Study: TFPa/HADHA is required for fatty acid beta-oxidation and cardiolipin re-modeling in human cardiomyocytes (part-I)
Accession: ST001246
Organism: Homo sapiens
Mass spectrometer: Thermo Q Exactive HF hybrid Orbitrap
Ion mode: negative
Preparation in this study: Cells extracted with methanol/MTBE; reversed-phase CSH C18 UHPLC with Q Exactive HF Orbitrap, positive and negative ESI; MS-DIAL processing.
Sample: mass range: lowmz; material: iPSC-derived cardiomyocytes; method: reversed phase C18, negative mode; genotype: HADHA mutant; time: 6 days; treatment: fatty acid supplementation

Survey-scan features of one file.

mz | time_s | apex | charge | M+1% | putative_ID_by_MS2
762.5095 | 278 | 1.7e6 | 1 | 48 |
775.5504 | 279 | 9.5e6 | 1 | 48 | PG 36:1, C42H81O10P [M-H]-
134.8935 | 282 | 1.8e6 | - | - |
801.5667 | 283 | 6.7e6 | 1 | 50 | PG 38:2, C44H83O10P [M-H]-
861.5509 | 283 | 1.6e6 | 1 | 59 |
812.5460 | 283 | 5.7e7 | 1 | 49 |
836.5457 | 283 | 1.1e7 | 1 | 50 | PS 40:5, C46H80NO10P [M-H]-
871.5718 | 283 | 5.1e6 | 1 | 51 | C47H84O12P-
764.5467 | 283 | 4.4e6 | 1 | 44 | PC 30:0, C38H76NO8P [M+CH3COO]-
786.5303 | 283 | 4.1e6 | 1 | 47 | PS 36:2, C42H78NO10P [M-H]-
750.5314 | 283 | 3.1e6 | 1 | 46 | PC 30:0, C38H76NO8P [M+HCOO]-
770.5362 | 283 | 2.5e6 | 1 | 45 | C42H78NO9P [M-H]-
659.5140 | 283 | 2.4e6 | 1 | 31 |
794.5351 | 283 | 2.3e6 | 1 | 41 |
810.5302 | 283 | 2.1e6 | 1 | 51 |
885.5504 | 283 | 1.6e6 | - | - |
744.5223 | 283 | 1.6e6 | 1 | 41 | C40H76NO9P [M-H]-
760.5147 | 283 | 1.5e6 | 1 | 43 |
774.5323 | 283 | 1.3e6 | - | - |
139.0059 | 283 | 1.3e6 | - | - |
834.5288 | 284 | 1.4e6 | 1 | 62 |
184.0427 | 284 | 1.1e6 | 1 | 8 |
913.5826 | 285 | 2.0e7 | 1 | 55 | PI 40:4, C49H87O13P [M-H]-
331.2674 | 285 | 7.0e6 | 1 | 19 |
377.2728 | 285 | 6.1e6 | 1 | 24 |
158.9745 | 285 | 5.2e6 | 1 | 3 |
897.5875 | 285 | 3.4e6 | 1 | 53 | C49H86O12P-
720.4984 | 285 | 3.3e6 | 1 | 49 | C41H71NO7P-
686.4776 | 285 | 2.3e6 | 1 | 35 | PE 32:2, C37H70NO8P [M-H]-
838.5561 | 285 | 2.0e6 | 1 | 34 |
712.4933 | 285 | 1.6e6 | 1 | 50 |
738.5091 | 285 | 1.5e6 | 1 | 34 |
787.5972 | 285 | 1.5e6 | - | - |
127.0001 | 285 | 9.6e5 | - | - |
886.5540 | 285 | 9.6e5 | - | - |
391.2886 | 285 | 1.8e7 | 1 | 25 |
367.2440 | 285 | 1.5e7 | 1 | 20 |
505.3753 | 285 | 9.4e6 | - | - |
116.9273 | 285 | 2.9e6 | - | - |
325.1842 | 285 | 2.0e6 | 1 | 21 | C18H29O3S-
761.5336 | 285 | 1.7e6 | 1 | 32 |
746.5127 | 285 | 1.7e6 | 1 | 59 |
762.5067 | 285 | 1.5e6 | 1 | 49 | PE 38:6, C43H74NO8P [M-H]-
311.1687 | 285 | 1.5e6 | 1 | 13 |
244.0645 | 285 | 1.3e6 | 1 | 7 |
433.3354 | 285 | 1.0e6 | 1 | 28 |
394.2629 | 286 | 3.8e6 | 1 | 23 |
358.1512 | 286 | 1.1e6 | 1 | 21 |
100.9323 | 286 | 3.2e6 | - | - |
463.3283 | 286 | 2.2e6 | 1 | 36 |
506.3777 | 287 | 3.3e6 | - | - |
776.5471 | 287 | 1.9e6 | 1 | 44 |
492.3622 | 287 | 1.6e6 | 1 | 21 |
449.3125 | 287 | 1.1e6 | - | - |
887.5667 | 287 | 3.9e7 | 1 | 52 | PI 38:3, C47H85O13P [M-H]-
212.0858 | 288 | 9.6e5 | - | - |
720.4983 | 290 | 3.4e6 | 1 | 43 | PE O-36:6, C41H72NO7P [M-H]-
840.5769 | 291 | 2.0e7 | 1 | 50 |
826.5618 | 291 | 4.3e6 | 1 | 50 |
838.5613 | 292 | 8.3e6 | 1 | 50 |
746.5142 | 292 | 7.7e6 | 1 | 50 |
790.5617 | 292 | 6.9e6 | 1 | 48 |
812.5459 | 292 | 3.8e6 | 1 | 49 |
788.5226 | 292 | 1.0e6 | 1 | 49 | PE 40:7, C45H76NO8P [M-H]-
866.5930 | 294 | 5.9e6 | 1 | 53 | PC 38:5, C46H82NO8P [M+CH3COO]-
852.5771 | 294 | 1.3e6 | 1 | 51 | PC 38:5, C46H82NO8P [M+HCOO]-
863.5666 | 295 | 7.7e6 | 1 | 48 | PI 36:1, C45H85O13P [M-H]-
802.5615 | 296 | 5.4e6 | 1 | 46 |
816.5772 | 297 | 2.8e7 | 1 | 49 | PC 34:2, C42H80NO8P [M+CH3COO]-
738.5090 | 297 | 5.2e6 | 1 | 48 | PE 36:4, C41H74NO8P [M-H]-
788.5459 | 297 | 3.1e7 | 1 | 48 |
367.3580 | 298 | 5.8e6 | 1 | 31 |
749.5346 | 300 | 4.0e7 | 1 | 44 | PG 34:0, C40H79O10P [M-H]-
828.5772 | 300 | 2.1e6 | 1 | 51 |
842.5926 | 300 | 9.5e6 | 1 | 51 |
764.5245 | 302 | 1.7e7 | 1 | 46 | PE 38:5, C43H76NO8P [M-H]-
313.0785 | 302 | 2.1e6 | 1 | 24 |
165.0399 | 302 | 1.4e6 | - | - |
567.5109 | 302 | 1.1e7 | 1 | 38 | C34H67N2O4-
775.5504 | 302 | 3.7e6 | 1 | 45 | PG 36:1, C42H81O10P [M-H]-
239.0593 | 302 | 1.8e6 | - | - |
570.4855 | 302 | 1.7e6 | 1 | 38 |
553.4953 | 303 | 7.0e6 | 1 | 37 | C33H65N2O4-
714.5087 | 304 | 2.2e6 | 1 | 45 | PE 34:2, C39H74NO8P [M-H]-
746.5141 | 304 | 3.4e6 | 1 | 43 |
824.5824 | 304 | 2.9e6 | 1 | 55 |
810.5669 | 304 | 1.0e6 | 1 | 54 | C44H80NO7P [M+HCOO]-
802.5619 | 304 | 9.4e5 | 1 | 50 | PC 34:2, C42H80NO8P [M+HCOO]-
158.9745 | 306 | 4.3e6 | 1 | 3 |
100.9323 | 306 | 2.8e6 | - | - |
772.5297 | 306 | 3.9e6 | 1 | 52 | C45H76NO7P [M-H]-
429.3738 | 306 | 1.5e6 | 1 | 34 |
445.3690 | 306 | 1.0e6 | 1 | 31 |
212.0859 | 306 | 1.0e6 | - | - |
740.5249 | 307 | 6.6e6 | 1 | 42 | PE 36:3, C41H76NO8P [M-H]-
100.9323 | 308 | 2.0e6 | - | - |
134.8935 | 308 | 1.7e6 | - | - |
814.5613 | 308 | 2.3e6 | 1 | 46 | PS 38:2, C44H82NO10P [M-H]-
889.5826 | 308 | 1.0e6 | 1 | 57 | PI 38:2, C47H87O13P [M-H]-
850.5981 | 309 | 1.9e6 | 1 | 57 |
